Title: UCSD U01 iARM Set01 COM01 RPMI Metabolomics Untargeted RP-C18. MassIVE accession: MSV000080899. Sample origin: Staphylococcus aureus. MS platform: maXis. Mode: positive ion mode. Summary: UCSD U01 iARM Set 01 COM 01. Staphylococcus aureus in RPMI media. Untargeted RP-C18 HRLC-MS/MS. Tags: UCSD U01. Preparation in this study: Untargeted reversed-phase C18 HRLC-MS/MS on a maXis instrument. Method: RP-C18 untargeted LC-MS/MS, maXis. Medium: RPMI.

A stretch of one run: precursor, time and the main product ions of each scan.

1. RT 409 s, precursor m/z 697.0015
m/z 115.0799: 29
m/z 117.0959: 100
m/z 175.1380: 45
m/z 176.1391: 11
m/z 233.1763: 27
m/z 255.1570: 9
m/z 313.1997: 16
m/z 389.2596: 10
m/z 447.2957: 12
m/z 563.3604: 10

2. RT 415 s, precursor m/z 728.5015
m/z 117.0959: 8
m/z 175.1383: 9
m/z 186.1315: 6
m/z 195.0072: 2
m/z 233.1783: 3
m/z 291.2195: 2
m/z 313.2009: 2
m/z 389.2532: 4
m/z 685.4335: 2
m/z 728.4984: 100

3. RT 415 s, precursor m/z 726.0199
m/z 81.0368: 12
m/z 117.0961: 100
m/z 175.1379: 51
m/z 186.1244: 13
m/z 233.1796: 32
m/z 255.1594: 12
m/z 291.2172: 8
m/z 313.2020: 8
m/z 331.2104: 7
m/z 389.2604: 8

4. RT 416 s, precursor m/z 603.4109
m/z 157.1264: 8
m/z 603.4090: 100

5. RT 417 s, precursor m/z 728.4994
m/z 117.0962: 10
m/z 157.1074: 2
m/z 175.1374: 6
m/z 176.1416: 2
m/z 186.1291: 2
m/z 233.1781: 3
m/z 331.2078: 1
m/z 371.2382: 1
m/z 389.2543: 2
m/z 728.4993: 100

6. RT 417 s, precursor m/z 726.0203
m/z 115.0803: 24
m/z 117.0961: 100
m/z 157.1272: 12
m/z 175.1374: 68
m/z 186.1272: 19
m/z 215.1512: 12
m/z 233.1788: 34
m/z 291.2211: 23
m/z 371.2413: 15
m/z 389.2480: 20

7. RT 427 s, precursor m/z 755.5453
m/z 117.0958: 100
m/z 175.1382: 77
m/z 186.1265: 18
m/z 233.1778: 40
m/z 291.2163: 19
m/z 389.2546: 17
m/z 565.5266: 18
m/z 711.3792: 78
m/z 712.3820: 37
m/z 713.3857: 18

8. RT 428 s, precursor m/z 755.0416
m/z 115.0804: 14
m/z 117.0955: 100
m/z 118.1014: 14
m/z 175.1380: 52
m/z 233.1781: 43
m/z 679.4517: 13
m/z 710.3828: 37
m/z 711.3799: 88
m/z 712.3810: 32
m/z 713.3843: 14

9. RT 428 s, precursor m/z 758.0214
m/z 117.0960: 17
m/z 175.1370: 15
m/z 186.1284: 7
m/z 195.0081: 3
m/z 233.1784: 7
m/z 291.2167: 5
m/z 313.2018: 5
m/z 344.1847: 6
m/z 756.5164: 10
m/z 758.0212: 100

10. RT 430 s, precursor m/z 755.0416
m/z 117.0968: 70
m/z 175.1372: 43
m/z 186.1318: 17
m/z 215.1451: 17
m/z 233.1793: 36
m/z 344.1848: 28
m/z 565.5099: 15
m/z 710.3800: 48
m/z 711.3765: 100
m/z 712.3795: 55

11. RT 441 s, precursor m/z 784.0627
m/z 117.0961: 100
m/z 157.1108: 19
m/z 175.1385: 83
m/z 186.1285: 38
m/z 233.1792: 42
m/z 255.1575: 12
m/z 291.2175: 16
m/z 621.4164: 12

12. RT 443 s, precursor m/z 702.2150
m/z 223.0670: 50
m/z 225.0482: 28
m/z 285.0126: 37
m/z 299.0651: 61
m/z 355.0725: 100
m/z 356.0728: 42
m/z 357.0717: 20
m/z 359.0313: 50
m/z 371.1046: 28
m/z 429.0916: 29

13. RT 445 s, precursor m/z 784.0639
m/z 115.0758: 20
m/z 117.0957: 100
m/z 157.1084: 34
m/z 175.1371: 91
m/z 186.1290: 44
m/z 233.1751: 51
m/z 389.2529: 31
m/z 505.3416: 23

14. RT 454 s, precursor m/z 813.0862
m/z 115.0804: 11
m/z 117.0969: 100
m/z 118.0999: 13
m/z 175.1382: 82
m/z 186.1293: 11
m/z 233.1765: 30
m/z 291.2203: 24
m/z 313.1998: 11
m/z 371.2501: 15

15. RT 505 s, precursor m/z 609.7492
m/z 117.0976: 8
m/z 175.1368: 11
m/z 186.1320: 5
m/z 313.2063: 4
m/z 380.2534: 4
m/z 429.2870: 4
m/z 487.3312: 4
m/z 606.4163: 4
m/z 609.7491: 100

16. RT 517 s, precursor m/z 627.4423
m/z 117.0951: 14
m/z 157.1298: 12
m/z 175.1363: 15
m/z 233.1807: 13
m/z 299.0618: 21
m/z 355.0698: 28
m/z 456.9900: 11
m/z 542.0077: 11
m/z 624.0322: 100
m/z 625.0333: 15

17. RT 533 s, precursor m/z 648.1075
m/z 117.0965: 25
m/z 175.1387: 18
m/z 186.1278: 9
m/z 313.1948: 9
m/z 389.2548: 8
m/z 503.3236: 5
m/z 563.3858: 5
m/z 646.4329: 11
m/z 648.1081: 100

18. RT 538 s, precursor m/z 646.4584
m/z 117.0963: 90
m/z 157.1072: 20
m/z 175.1378: 53
m/z 186.1284: 36
m/z 233.1792: 28
m/z 313.1995: 35
m/z 389.2520: 21
m/z 608.4229: 100
m/z 609.4229: 44
m/z 621.4208: 24

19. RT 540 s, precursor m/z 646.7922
m/z 117.0967: 26
m/z 175.1394: 28
m/z 186.1267: 21
m/z 233.1827: 21
m/z 255.1595: 14
m/z 351.2272: 13
m/z 389.2505: 13
m/z 608.4214: 100
m/z 609.4212: 21
m/z 621.4127: 17

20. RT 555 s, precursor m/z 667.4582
m/z 117.0947: 12
m/z 157.1092: 5
m/z 175.1354: 20
m/z 186.1275: 6
m/z 215.1473: 5
m/z 233.1789: 8
m/z 255.1617: 7
m/z 505.3399: 5
m/z 563.3777: 5
m/z 667.4578: 100

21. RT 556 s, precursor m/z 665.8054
m/z 87.0490: 34
m/z 117.0950: 100
m/z 175.1376: 56
m/z 186.1300: 30
m/z 233.1808: 40
m/z 291.2161: 27

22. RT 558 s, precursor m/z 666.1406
m/z 117.0967: 100
m/z 157.1093: 36
m/z 175.1374: 87
m/z 215.1506: 53
m/z 233.1779: 73
m/z 389.2585: 34
m/z 612.4195: 40

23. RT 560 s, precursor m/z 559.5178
m/z 515.3199: 5
m/z 559.5167: 100

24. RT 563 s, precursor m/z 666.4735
m/z 81.0368: 50
m/z 87.0507: 54
m/z 117.0965: 98
m/z 175.1364: 71
m/z 186.1298: 100
m/z 233.1793: 60
m/z 255.1575: 59
m/z 313.1993: 86
m/z 505.3347: 56

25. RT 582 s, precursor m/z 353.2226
m/z 124.0914: 20
m/z 148.0911: 55
m/z 149.0930: 4
m/z 158.9669: 4
m/z 230.1437: 100
m/z 231.1482: 10

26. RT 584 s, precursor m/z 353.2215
m/z 124.0930: 30
m/z 148.0926: 73
m/z 189.1176: 5
m/z 230.1439: 100
m/z 231.1449: 17
m/z 295.1713: 5
